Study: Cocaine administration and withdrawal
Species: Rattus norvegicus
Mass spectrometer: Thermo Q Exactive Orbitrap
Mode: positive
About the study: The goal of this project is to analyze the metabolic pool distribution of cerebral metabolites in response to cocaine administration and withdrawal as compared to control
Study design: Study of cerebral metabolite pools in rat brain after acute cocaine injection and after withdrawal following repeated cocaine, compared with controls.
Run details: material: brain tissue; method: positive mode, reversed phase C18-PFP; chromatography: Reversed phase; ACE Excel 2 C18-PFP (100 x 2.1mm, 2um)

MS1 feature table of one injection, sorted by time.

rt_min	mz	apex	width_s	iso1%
4.45	640.7	1.7e5	2	-
4.46	496.0	1.8e5	2	34
4.48	507.0	1.6e5	2	-
4.50	871.7	2.1e5	1	69
4.51	865.8	3.1e5	3	-
4.51	871.1	2.0e5	3	-
4.51	803.6	2.0e5	2	32
4.51	809.0	2.0e5	2	-
4.51	242.0	2.3e6	2	16
4.51	256.8	2.0e5	2	28
4.52	225.2	9.6e5	2	-
4.52	256.0	2.2e5	2	-
4.53	227.1	4.5e5	2	15
4.53	226.1	1.4e6	2	-
4.53	209.2	3.8e5	2	-
4.53	199.2	3.0e5	2	23
4.54	551.1	1.7e5	2	-
4.55	562.1	2.4e5	2	24
4.57	573.2	2.1e5	3	26
4.57	584.1	1.6e5	3	22
4.58	889.7	1.9e5	2	45
4.60	408.3	7.5e5	2	27
4.60	617.2	1.8e5	3	-
4.64	223.1	1.9e5	2	26
4.65	541.4	1.8e5	2	-
4.68	559.1	2.0e5	2	-
4.69	576.6	2.9e5	2	35
4.70	585.5	2.7e5	2	39
4.71	594.3	2.7e5	2	39
4.71	602.9	2.6e5	2	42
4.72	612.0	2.1e5	2	42
4.73	256.0	8.0e5	2	17
4.73	620.7	2.4e5	2	40
4.74	239.2	2.5e5	2	-
4.74	629.6	2.3e5	2	34
4.74	638.3	1.9e5	2	50
4.76	158.2	9.6e5	2	10
4.76	549.6	2.0e5	2	-
4.76	557.0	1.8e5	2	-
4.77	396.1	3.8e5	2	28
4.79	102.2	3.7e5	61	-
4.81	279.2	3.4e5	2	24
4.85	96.8	9.4e5	9	-
4.89	225.3	6.5e5	2	18
4.90	186.2	2.7e5	2	-
4.98	209.2	6.1e5	2	18
4.99	179.2	9.9e5	2	-
4.99	468.2	5.6e5	3	28
5.00	468.0	5.6e5	3	29
5.07	330.1	3.5e5	2	25
5.08	234.0	2.7e5	2	19
5.08	217.1	2.1e5	2	-
5.09	306.2	8.4e6	2	17
5.09	289.1	1.3e6	2	14
5.09	311.3	3.8e5	3	25
5.10	288.4	2.7e5	2	-
5.11	262.0	5.6e5	2	18
5.11	245.2	2.5e5	2	-
5.11	400.4	1.7e5	2	34
5.12	540.2	4.1e5	2	27
5.12	341.9	2.4e5	2	-
5.12	426.4	1.8e5	2	32
5.14	246.1	5.2e5	2	14
5.14	277.8	3.9e5	2	20
5.14	229.2	2.9e5	2	19
5.15	260.1	2.1e5	2	-
5.16	354.2	4.0e5	2	22
5.17	324.4	2.8e6	2	22
5.17	323.4	3.6e5	2	-
5.17	647.1	2.7e5	2	29
5.17	346.3	2.1e5	2	26
5.19	332.0	7.3e5	2	22
5.19	337.3	2.4e5	2	25
5.20	612.2	2.0e5	2	29
5.20	235.2	1.9e5	2	-
5.20	426.2	2.5e5	2	31
5.20	341.9	1.7e5	1	-
5.26	330.0	4.1e5	2	-
5.26	279.1	3.4e5	3	-
5.26	313.1	2.5e5	2	-
5.26	378.2	1.4e7	2	20
5.26	361.0	2.8e6	2	19
5.26	383.3	8.2e5	2	24
5.28	334.0	4.5e5	2	36
5.34	812.5	9.3e5	6	51
5.34	752.3	2.3e5	3	42
5.34	290.1	2.2e5	3	-
5.34	834.5	1.7e5	6	-
5.35	252.2	1.8e5	2	27
5.36	304.1	2.4e5	2	24
5.38	542.4	3.1e5	2	29
5.39	450.2	2.0e7	2	23
5.39	433.2	4.2e6	2	24
5.39	455.4	1.8e6	2	25
5.40	432.5	5.3e5	3	-
5.43	746.5	2.3e5	4	41
5.43	494.4	3.2e5	2	33
5.44	87.1	4.1e5	29	-
5.46	544.4	2.3e5	2	35
5.46	502.3	1.8e5	4	35
5.47	520.4	3.1e5	2	-
5.48	394.2	5.0e5	2	38
5.48	478.3	3.0e5	2	31
5.49	522.3	1.6e7	2	25
5.49	505.2	2.0e6	2	30
5.49	527.5	1.5e6	2	35
5.50	504.6	3.3e5	3	-
5.50	564.2	1.7e5	3	44
5.51	370.2	6.1e5	2	25
5.54	346.1	2.8e5	2	26
5.54	642.3	2.2e5	3	49
5.55	496.5	2.5e5	2	29
5.56	396.1	1.1e6	2	21
5.56	401.4	3.2e5	2	27
5.57	544.4	2.1e5	2	43
5.58	594.3	1.2e7	2	32
5.58	599.6	1.4e6	2	34
5.58	577.2	1.2e6	2	33
5.58	480.3	6.3e5	2	25
5.58	320.2	2.5e5	2	27
5.58	502.4	2.4e5	2	22
5.58	576.5	1.7e5	2	-
5.59	372.2	7.6e5	2	23
5.59	377.4	1.8e5	2	-
5.60	796.5	7.3e5	6	48
5.61	296.1	1.9e5	2	28
5.63	456.2	2.0e5	2	30
5.63	160.9	1.6e5	29	-
5.66	818.6	7.3e5	2	52
5.67	666.3	4.7e6	2	38
5.67	671.6	1.0e6	2	44
5.67	649.3	4.1e5	2	34
5.69	348.2	3.1e5	2	33
5.69	322.1	1.9e5	2	30
5.69	353.3	1.6e5	2	-
5.71	374.1	1.6e6	3	24
5.71	734.7	4.0e5	2	-
5.71	357.3	1.8e5	2	25
5.72	379.4	5.7e5	2	24
5.72	812.5	1.7e5	6	56
5.73	844.6	2.7e5	2	59
5.73	834.6	2.5e5	2	60
5.73	348.2	2.2e5	2	-
5.73	822.6	2.2e5	6	58
5.74	760.5	2.2e5	9	30
5.76	738.4	2.0e6	2	42
5.76	378.3	7.6e5	2	-
5.76	380.8	2.1e5	2	29
5.76	743.7	1.9e5	2	37
5.77	379.0	2.0e5	3	-
5.81	838.5	4.5e5	6	51
5.81	759.5	4.1e5	9	-
5.81	762.6	2.1e5	6	43
5.85	781.6	4.3e5	2	43
5.85	784.7	4.1e5	2	-
5.85	860.6	4.1e5	3	59
5.85	794.6	2.9e5	2	53
5.87	414.5	3.7e5	2	-
5.88	785.6	6.9e5	4	50
5.88	810.0	4.6e5	2	-
5.89	810.6	2.4e6	2	45
5.89	807.6	8.7e5	2	46
5.89	391.1	3.1e5	2	28
5.90	381.4	2.0e5	3	24
5.91	376.1	8.9e5	2	25
5.91	388.1	3.4e5	3	19
5.96	96.9	1.7e5	2	-
5.98	454.0	2.1e5	4	-
5.98	417.4	2.1e5	4	33
5.99	811.1	3.8e6	2	46
5.99	785.6	5.5e5	3	-
5.99	817.8	2.5e5	2	-
5.99	805.3	2.0e7	2	-
5.99	395.2	8.3e6	3	26
5.99	788.6	1.4e6	8	49
5.99	818.6	7.3e5	3	-
5.99	810.1	6.8e5	2	-
5.99	802.8	4.3e5	2	-
5.99	896.3	2.6e5	3	-
5.99	899.7	1.8e5	4	76
5.99	264.9	1.8e5	3	14
6.00	806.8	3.9e6	3	70
6.00	625.5	1.4e6	2	-
6.00	819.5	1.1e6	3	83
6.00	394.5	1.0e6	2	-
6.00	821.3	7.3e5	3	42
6.00	503.2	3.9e5	2	45
6.00	898.9	3.3e5	2	53
6.00	505.3	2.1e5	3	-
6.00	427.4	2.1e5	3	-
6.00	507.3	2.0e5	2	40
6.00	426.2	2.0e5	4	-
6.00	185.1	1.8e5	3	-
6.00	687.4	1.7e5	3	-
6.00	409.8	1.7e5	3	-
6.01	328.7	3.1e5	3	35
6.01	208.7	2.7e5	3	-
6.02	173.0	7.5e5	3	-
6.02	204.7	7.3e5	3	21
6.02	174.9	4.4e5	3	-
6.02	206.7	3.2e5	3	-
6.02	326.7	2.9e5	3	18
6.02	177.0	2.8e5	3	-
6.02	330.7	2.8e5	3	26
6.02	256.8	1.6e5	2	16
6.11	87.1	3.0e5	17	-
6.12	811.5	8.1e5	7	52
6.14	612.2	5.4e5	5	47
6.14	611.5	2.0e5	4	-
6.16	608.3	1.7e5	14	-
6.25	814.6	1.6e5	5	50
6.28	145.1	3.1e5	11	-
6.28	139.1	2.7e5	6	-
6.29	181.0	3.9e5	24	-
6.30	181.9	2.6e5	4	20
6.30	125.1	2.5e5	9	8
6.30	195.2	1.8e5	15	-
6.31	180.3	1.8e5	28	-
6.32	195.8	1.0e6	10	13
6.34	96.8	4.7e5	11	-
